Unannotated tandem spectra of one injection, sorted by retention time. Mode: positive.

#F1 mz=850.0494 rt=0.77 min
strong (>30%): 808.0087 675.9853
medium (5-30%): 838.9736 832.2896 809.0428 808.9962 713.0986 635.9934 635.9650 563.9841 543.9637 521.9785 468.7444 436.9620 413.2552 405.3972 404.6944 348.0164 347.9910 320.9197 288.9489 200.9654

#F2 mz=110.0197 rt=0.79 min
strong (>30%): 110.0192 99.0141 98.0165 90.0076 87.0055 77.9991

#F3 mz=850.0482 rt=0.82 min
strong (>30%): 850.0468 807.9976
medium (5-30%): 808.9999 807.8651 778.9257 763.4932 697.9928 672.0410 669.0912 653.8771 642.9000 586.9108 563.9781 475.7851 451.9489 431.9492 348.9839 257.9506 250.9075 245.9470 236.9565 225.0788

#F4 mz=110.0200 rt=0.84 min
strong (>30%): 110.0193 99.0161 90.0098
weak (<5%): 87.0039

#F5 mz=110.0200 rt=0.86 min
strong (>30%): 98.5137
medium (5-30%): 99.5133 99.0094 88.5087 87.5027 86.5035

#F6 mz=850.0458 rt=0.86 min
strong (>30%): 850.0474 808.0035
medium (5-30%): 809.0147 695.9702 676.9822 675.9780 655.9832 586.2402 584.9461 563.9867 471.9573 431.9414 386.9107 320.9144 319.9402 299.9273 248.9160 188.9254
weak (<5%): 765.1174 759.6678 563.9346 233.9052

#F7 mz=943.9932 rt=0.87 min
strong (>30%): 943.9965
medium (5-30%): 815.9966 784.8251 743.6271 711.8356 705.9938 572.8533 468.8763 439.3245 404.7824 393.9943 285.2105

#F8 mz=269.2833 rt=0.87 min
strong (>30%): 269.2806
medium (5-30%): 267.1581 263.0055 252.2123 251.2408 251.0901 248.0071 244.9289 226.0145 213.1307 204.9482 183.9859 156.1764 125.1336 115.1131 97.1044 83.0828

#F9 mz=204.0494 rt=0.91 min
strong (>30%): 204.0474 187.0190 186.9613 161.9567 128.9510
medium (5-30%): 186.9081 186.1105 184.9609 176.1296 145.9344 124.9637 119.9481 115.9389 104.0625 102.0523
weak (<5%): 186.1342

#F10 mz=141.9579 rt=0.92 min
strong (>30%): 97.9670
medium (5-30%): 133.0273 120.0227

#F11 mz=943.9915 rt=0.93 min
strong (>30%): 943.9997
medium (5-30%): 925.2373 891.9808 880.6129 858.8076 836.8536 781.8526 729.6234 695.0429 662.7676 630.1653 591.5333 580.6240 460.7388 436.8065 370.8640

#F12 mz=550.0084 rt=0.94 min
strong (>30%): 538.4982 526.9937 425.0624 350.9758 250.9341 238.9497 115.9612
medium (5-30%): 538.9891 533.6516 531.2230 501.8445 456.4913 452.9789 397.8513 353.8399 338.9237 333.2222 332.0392 329.9851 274.0327 253.9085 237.9959

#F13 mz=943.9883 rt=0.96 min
strong (>30%): 943.9982
medium (5-30%): 921.7577 863.8019 736.2021 622.2617 616.7446 199.0712
weak (<5%): 826.8597

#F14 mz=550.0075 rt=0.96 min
strong (>30%): 538.9943 527.4975 526.9892
medium (5-30%): 538.4867 515.4910 510.7954 492.7421 462.0908 442.8481 420.2153 413.9287 381.8091 375.8854 374.7472 326.9830 321.9657 294.9122 283.9547 268.9788 250.9130 229.9071 226.9417

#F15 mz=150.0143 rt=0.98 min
strong (>30%): 150.0182 132.0036
medium (5-30%): 131.9333 91.0518

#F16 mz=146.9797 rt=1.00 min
strong (>30%): 130.0127 106.0031 100.0614
medium (5-30%): 129.1016

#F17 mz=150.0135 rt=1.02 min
strong (>30%): 150.0162 132.0023
medium (5-30%): 133.0475 131.9280 128.0172 95.0846

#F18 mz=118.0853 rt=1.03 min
strong (>30%): 118.0856
medium (5-30%): 118.1219 116.9726
weak (<5%): 117.9818

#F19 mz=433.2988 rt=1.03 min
strong (>30%): 433.2996 178.9996
medium (5-30%): 395.1702 352.1865 282.1130 281.1015 253.0187 251.0729 228.9808 215.0114 214.0117 213.0026 210.9874 207.2065 198.9859 197.0165 195.9938 194.9959 192.0739 180.9850 180.0037 165.9838

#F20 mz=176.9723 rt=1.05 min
strong (>30%): 158.0035
medium (5-30%): 159.0117 158.9589 150.0097 146.9633 141.9591 135.9464 132.0029 130.0060 125.0019 116.9753 114.9758 108.9876 106.9931

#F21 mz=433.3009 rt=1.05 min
strong (>30%): 433.2989 355.3293 264.1034 229.0029 213.0061 196.0047 181.9801 179.0133 168.9062
medium (5-30%): 428.9030 413.8382 370.8490 309.1534 299.9461 281.1025 194.9927 181.2331 164.9872

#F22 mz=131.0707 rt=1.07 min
strong (>30%): 131.0736 114.9597 113.9659 113.0567 111.0233 86.9561

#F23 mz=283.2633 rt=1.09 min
strong (>30%): 281.1913 265.2539 211.9812 127.1538 107.0851 99.1138 95.0902 85.1002 79.0538

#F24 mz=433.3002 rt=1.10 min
strong (>30%): 433.2994
medium (5-30%): 415.0522 394.1452 387.2636 372.8334 363.8185 306.0953 305.2254 286.1210 283.0646 251.0470 246.0265 238.8999 221.0392 215.9859 212.9986 203.0774 194.9963 178.9968 164.9885 141.9550 113.9888

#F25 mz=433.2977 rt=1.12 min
strong (>30%): 405.4230 403.2727 399.1434 394.1222 386.3761 373.8158 371.9150 330.9418 270.0086 267.1141 264.8818 244.0607 229.8777 179.0024 167.0567
medium (5-30%): 176.9838

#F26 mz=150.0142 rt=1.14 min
strong (>30%): 150.0167 132.0027
medium (5-30%): 131.9471 131.9288 109.9841 105.9764 91.0492 88.0144

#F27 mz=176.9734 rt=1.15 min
strong (>30%): 158.0040 106.9902
medium (5-30%): 173.0269 160.0076 159.9568 159.1968 159.0653 158.9615 157.1736 154.9909 152.9990 150.0086 146.9605 144.9338 141.9643 132.0060 128.9401 124.9887 117.9365 116.9795 96.9590

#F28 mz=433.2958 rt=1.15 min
strong (>30%): 433.3010 281.1078 194.9979
medium (5-30%): 410.8500 389.9646 389.8152 386.8917 386.2688 371.0202 365.1966 345.9672 306.0974 297.1049 290.1046 214.9717 213.0069 198.9889 197.0151 182.9968 178.9983 164.9818 156.9934

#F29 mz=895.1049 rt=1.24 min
strong (>30%): 851.0455 850.0599 808.9966 808.0101 675.9925 655.9697 328.9846
medium (5-30%): 818.0960 815.5456 810.0163 809.9843 807.8977 790.0053 724.5844 698.0265 682.9293 666.6158 656.9977 621.7445 405.8757 227.9228
weak (<5%): 810.2773

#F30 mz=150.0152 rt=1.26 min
strong (>30%): 150.0128 132.0023
medium (5-30%): 132.0737 131.9249 123.9759 99.0016 88.0118

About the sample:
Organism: Homo sapiens
Acquired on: maXis
Preparation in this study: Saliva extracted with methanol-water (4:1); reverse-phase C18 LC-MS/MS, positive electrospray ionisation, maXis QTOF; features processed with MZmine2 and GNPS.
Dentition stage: Mixed
Clinical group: severe dental caries
Method: C18 reverse phase, ESI positive, maXis
Extract: methanol-water (4:1)
Material: saliva
Title: Children Saliva
MassIVE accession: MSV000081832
